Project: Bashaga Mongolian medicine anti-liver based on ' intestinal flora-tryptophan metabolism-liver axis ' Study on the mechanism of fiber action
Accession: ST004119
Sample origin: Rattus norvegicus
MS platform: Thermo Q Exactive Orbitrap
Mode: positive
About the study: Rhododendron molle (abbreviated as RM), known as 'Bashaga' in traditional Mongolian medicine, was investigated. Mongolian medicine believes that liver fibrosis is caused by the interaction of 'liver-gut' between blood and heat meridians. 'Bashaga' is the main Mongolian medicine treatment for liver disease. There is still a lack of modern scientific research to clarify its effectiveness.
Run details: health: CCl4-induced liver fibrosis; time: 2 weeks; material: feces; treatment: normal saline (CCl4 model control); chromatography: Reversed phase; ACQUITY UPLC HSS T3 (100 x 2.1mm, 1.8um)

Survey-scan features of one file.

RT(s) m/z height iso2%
4 131.930 1.0e6 -
4 154.967 6.4e5 -
6 176.960 1.1e6 -
17 107.951 9.1e5 -
17 178.991 4.5e5 -
24 162.969 1.3e5 -
26 141.953 2.3e5 -
30 111.969 7.8e5 -
32 116.967 3.4e5 -
35 141.954 1.6e5 -
45 159.962 1.6e5 -
52 155.975 1.0e6 -
56 244.947 1.0e6 -
56 145.010 7.8e5 -
56 112.112 6.3e5 -
58 258.990 1.2e6 -
58 128.013 1.1e6 -
58 249.926 5.5e5 -
58 272.903 5.4e5 -
58 260.925 5.1e5 -
58 230.928 5.1e5 -
58 128.026 5.1e5 -
58 124.044 4.8e5 -
58 259.975 4.4e5 -
58 133.035 4.3e5 -
58 227.945 2.5e5 -
58 145.035 2.1e5 -
60 302.936 2.0e6 -
60 240.953 1.7e6 -
60 114.988 1.7e6 -
60 125.038 1.7e6 -
60 416.917 1.7e6 -
60 304.969 1.7e6 -
60 372.944 1.6e6 -
60 245.995 1.6e6 -
60 142.035 1.5e6 -
60 263.010 1.5e6 -
60 167.013 1.5e6 -
60 258.964 1.5e6 -
60 330.931 1.5e6 -
60 124.042 1.4e6 -
60 214.918 1.4e6 -
60 232.928 1.4e6 -
60 270.946 1.3e6 -
60 248.901 1.2e6 -
60 120.981 1.2e6 -
60 284.926 1.1e6 -
60 269.949 1.1e6 -
60 191.990 1.1e6 -
60 348.942 1.0e6 -
60 468.914 1.0e6 -
60 260.010 1.0e6 -
60 221.931 1.0e6 -
60 382.928 1.0e6 -
60 174.025 9.7e5 -
60 318.909 9.5e5 -
60 149.953 9.5e5 -
60 192.987 9.5e5 -
60 242.951 9.4e5 -
60 149.030 9.2e5 -
60 214.005 8.9e5 -
60 113.010 8.7e5 -
60 162.994 8.7e5 -
60 305.970 7.9e5 -
60 246.979 7.6e5 -
60 111.006 7.3e5 -
60 306.966 6.9e5 -
60 230.890 6.5e5 -
60 251.952 5.9e5 -
60 124.015 5.5e5 -
60 129.979 5.3e5 -
60 170.041 5.1e5 -
60 300.898 4.9e5 -
60 204.928 4.8e5 -
60 125.012 4.7e5 -
60 214.912 4.1e5 -
60 272.942 4.0e5 -
60 162.008 4.0e5 -
62 129.139 1.5e6 -
62 215.151 4.5e5 -
62 317.901 4.3e5 -
62 130.123 4.3e5 -
62 237.972 3.7e5 -
62 228.614 2.5e5 -
62 290.914 2.4e5 -
62 266.911 1.4e5 -
64 174.160 9.7e5 -
64 317.115 8.7e5 -
64 161.129 6.4e5 -
64 301.073 6.1e5 -
64 200.151 4.7e5 -
64 129.103 4.2e5 -
64 218.150 4.0e5 -
64 301.141 2.8e5 -
67 171.149 1.7e6 -
67 156.150 1.6e6 -
67 175.144 1.3e6 -
67 239.150 1.2e6 -
67 198.087 9.3e5 -
67 191.139 4.8e5 -
67 170.093 4.7e5 -
67 351.177 3.9e5 -
67 144.139 3.2e5 -
67 190.157 3.0e5 -
67 122.082 2.8e5 -
67 248.161 2.1e5 -
67 229.144 1.3e5 -
69 182.093 1.8e6 -
69 209.129 1.3e6 -
69 203.139 6.4e5 -
69 255.182 5.4e5 -
69 110.072 5.3e5 -
69 158.093 3.4e5 -
71 392.167 1.9e6 -
71 106.050 1.6e6 -
71 293.171 1.4e6 -
71 309.166 1.3e6 -
71 105.111 1.0e6 -
71 244.129 5.9e5 -
71 365.182 5.3e5 -
71 266.160 5.1e5 -
71 272.197 4.7e5 -
71 288.119 4.5e5 -
71 194.139 4.5e5 -
71 318.130 3.5e5 -
71 112.896 2.0e5 -
73 249.046 1.9e6 -
73 187.144 1.8e6 -
73 304.151 1.4e6 -
73 134.045 1.3e6 -
73 149.941 1.2e6 -
73 252.135 1.0e6 -
73 219.134 8.7e5 -
73 255.145 8.4e5 -
73 210.088 7.4e5 -
73 357.133 6.5e5 -
73 337.172 5.6e5 -
73 272.124 5.2e5 -
73 133.927 4.8e5 -
73 286.176 4.8e5 -
73 216.064 4.2e5 -
73 134.118 3.7e5 -
73 319.151 3.5e5 -
73 246.156 2.9e5 -
73 327.122 2.7e5 -
75 198.097 2.0e6 -
75 189.135 1.5e6 -
75 131.930 1.4e6 -
75 224.113 1.3e6 -
75 180.087 1.2e6 -
75 261.181 1.2e6 -
75 192.123 1.1e6 -
75 272.964 1.1e6 -
75 132.066 1.0e6 -
75 194.103 9.1e5 -
75 200.044 8.7e5 -
75 305.125 8.6e5 -
75 134.060 8.4e5 -
75 261.145 7.4e5 -
75 265.023 7.3e5 -
75 302.135 6.7e5 -
75 196.108 6.6e5 -
75 217.155 6.0e5 -
75 262.140 5.8e5 -
75 315.155 5.6e5 -
75 210.043 5.4e5 -
75 344.182 5.3e5 -
75 382.043 5.1e5 -
75 234.109 4.5e5 -
75 230.187 4.2e5 -
75 263.088 3.4e5 -
75 131.082 3.1e5 -
75 269.125 2.9e5 -
75 247.165 2.9e5 -
75 151.087 2.8e5 -
75 284.992 2.5e5 -
75 305.146 2.1e5 -
77 302.171 2.1e6 -
77 115.087 1.9e6 -
77 234.990 1.6e6 -
77 113.071 1.3e6 -
77 259.166 1.2e6 -
77 275.160 1.2e6 -
77 200.176 1.1e6 -
77 260.197 1.0e6 -
77 298.097 9.5e5 -
77 231.145 8.7e5 -
77 275.135 8.6e5 -
77 233.982 8.2e5 -
77 252.108 8.1e5 -
77 303.155 8.1e5 -
77 208.031 8.0e5 -
77 316.103 7.2e5 -
77 358.198 7.1e5 -
77 333.166 7.1e5 -
77 233.150 7.0e5 -
77 199.025 6.7e5 -
77 220.975 6.5e5 -
77 245.077 6.1e5 -
77 308.134 6.0e5 -
77 448.193 5.9e5 -
77 215.972 5.6e5 -
77 277.176 5.5e5 -
77 253.118 5.4e5 -
77 415.054 5.3e5 -
77 113.035 5.2e5 -
77 229.155 5.1e5 -
77 167.082 5.0e5 -
77 314.135 4.8e5 -
77 321.177 4.7e5 -
77 271.093 4.7e5 -
77 188.067 4.6e5 -
77 224.600 4.6e5 -
77 262.985 4.5e5 -
77 230.078 4.4e5 -
77 286.140 4.3e5 -
77 383.124 4.2e5 -
77 257.125 4.1e5 -
77 344.146 4.0e5 -
77 432.172 3.8e5 -
77 114.055 3.7e5 -
77 268.166 3.7e5 -
77 253.001 3.7e5 -
77 263.160 3.5e5 -
77 296.134 3.4e5 -
77 326.145 3.3e5 -
77 333.177 3.3e5 -
77 226.119 3.2e5 -
77 130.062 3.1e5 -
77 173.961 3.1e5 -
77 235.129 2.9e5 -
77 364.171 2.9e5 -
77 207.098 2.8e5 -
77 210.097 2.8e5 -
77 276.192 2.8e5 -
77 145.097 2.7e5 -
77 312.129 2.5e5 -
77 316.187 2.4e5 -
77 129.055 2.2e5 -
77 247.129 2.2e5 -
77 263.124 2.1e5 -
77 247.093 1.6e5 -
79 238.155 1.9e6 -
79 186.969 1.8e6 -
79 134.081 1.6e6 -
79 208.118 1.5e6 -
79 240.956 1.5e6 -
79 421.020 1.5e6 -
79 295.012 1.4e6 -
79 218.103 1.4e6 -
79 132.959 1.4e6 -
79 146.081 1.3e6 -
79 206.139 1.3e6 -
79 244.166 1.1e6 -
79 243.145 1.1e6 -
79 173.092 1.0e6 -
79 204.980 1.0e6 -
79 222.990 9.5e5 -
79 185.039 9.5e5 -
79 220.082 9.3e5 -
79 215.103 8.9e5 -
79 250.129 8.8e5 -
79 325.022 8.5e5 -
79 166.053 8.3e5 -
79 277.151 8.1e5 -
79 355.033 7.9e5 -
79 234.098 7.0e5 -
79 307.150 6.9e5 -
79 219.035 6.8e5 -
79 144.959 6.7e5 -
79 358.161 6.7e5 -
79 236.149 6.7e5 -
79 236.113 6.3e5 -
79 177.087 5.6e5 -
79 260.053 5.4e5 -
79 158.081 5.4e5 -
79 230.103 5.0e5 -
79 490.177 4.3e5 -
79 282.119 4.1e5 -
79 216.980 4.0e5 -
79 292.114 4.0e5 -
79 235.013 3.9e5 -
79 185.961 3.3e5 -
79 167.975 3.3e5 -
79 293.135 3.2e5 -
79 332.146 2.9e5 -
79 113.024 2.0e5 -
81 263.993 1.9e6 -
81 291.137 1.8e6 -
81 174.076 1.6e6 -
81 206.995 1.5e6 -
81 173.042 1.5e6 -
81 233.161 1.4e6 -
81 297.145 1.1e6 -
81 178.020 1.1e6 -
81 433.020 9.8e5 -
81 289.057 9.6e5 -
81 216.123 7.5e5 -
81 248.124 7.3e5 -
81 234.134 7.2e5 -
81 115.039 6.8e5 -
81 189.087 6.6e5 -
81 235.093 6.4e5 -
81 192.087 6.3e5 -
81 220.118 6.3e5 -
81 277.140 5.8e5 -
81 402.162 4.9e5 -
81 198.969 4.6e5 -
81 203.972 4.4e5 -
81 307.011 4.1e5 -
81 307.114 3.9e5 -
81 144.618 3.8e5 -
81 118.123 3.7e5 -
81 280.166 3.5e5 -
81 150.076 3.4e5 -
81 129.066 3.3e5 -
81 264.108 3.2e5 -
81 157.097 3.1e5 -
81 324.129 3.0e5 -
81 214.082 2.2e5 -
83 162.076 2.0e6 -
83 144.066 1.9e6 -
83 161.092 1.9e6 -
83 244.079 1.8e6 -
83 310.113 1.6e6 -
83 164.985 1.5e6 -
83 274.052 1.3e6 -
83 127.039 1.3e6 -
83 163.060 1.3e6 -
83 104.071 1.3e6 -
83 292.103 1.2e6 -
83 266.066 1.1e6 -
83 126.055 1.1e6 -
83 396.035 9.0e5 -
83 266.087 8.9e5 -
83 205.090 8.9e5 -
83 277.001 8.2e5 -
83 248.113 8.2e5 -
83 342.140 8.0e5 -
83 397.043 7.9e5 -
83 157.061 7.8e5 -
83 337.022 7.7e5 -
83 338.182 7.3e5 -
83 133.099 7.1e5 -
83 113.000 6.9e5 -
83 280.052 5.9e5 -
83 374.156 5.4e5 -
83 232.975 5.2e5 -
83 133.050 4.9e5 -
83 275.993 4.7e5 -
83 262.104 4.7e5 -
83 215.996 4.2e5 -
83 300.129 4.2e5 -
83 383.027 3.7e5 -
83 109.029 3.4e5 -
83 256.130 2.7e5 -
83 246.990 2.5e5 -
83 283.140 2.3e5 -
83 121.029 1.7e5 -
86 168.066 1.7e6 -
86 205.082 1.2e6 -
86 203.103 8.3e5 -
86 241.130 8.0e5 -
86 317.092 7.1e5 -
86 205.119 6.8e5 -
86 250.093 6.0e5 -
86 187.072 6.0e5 -
86 172.072 5.9e5 -
86 258.145 5.6e5 -
86 191.103 5.3e5 -
86 186.088 4.5e5 -
86 317.146 3.7e5 -
86 217.082 3.6e5 -
86 291.119 3.6e5 -
86 216.087 3.2e5 -
86 229.119 3.1e5 -
86 413.038 2.7e5 -
88 231.171 2.0e6 -
88 303.119 2.0e6 -
88 114.067 1.9e6 -
88 140.071 1.9e6 -
88 219.098 1.7e6 -
88 301.151 1.6e6 -
88 154.050 1.6e6 -
88 175.108 1.4e6 -
88 320.145 1.3e6 -
88 208.155 1.3e6 -
88 188.092 1.3e6 -
88 233.113 1.1e6 -
88 184.061 1.1e6 -
88 259.140 1.1e6 -
88 101.060 1.0e6 -
88 229.130 9.8e5 -
88 219.170 9.2e5 -
88 303.167 8.6e5 -
88 143.082 8.5e5 -
88 216.098 8.4e5 -
88 128.071 8.4e5 -
88 232.118 8.4e5 -
88 171.077 8.3e5 -
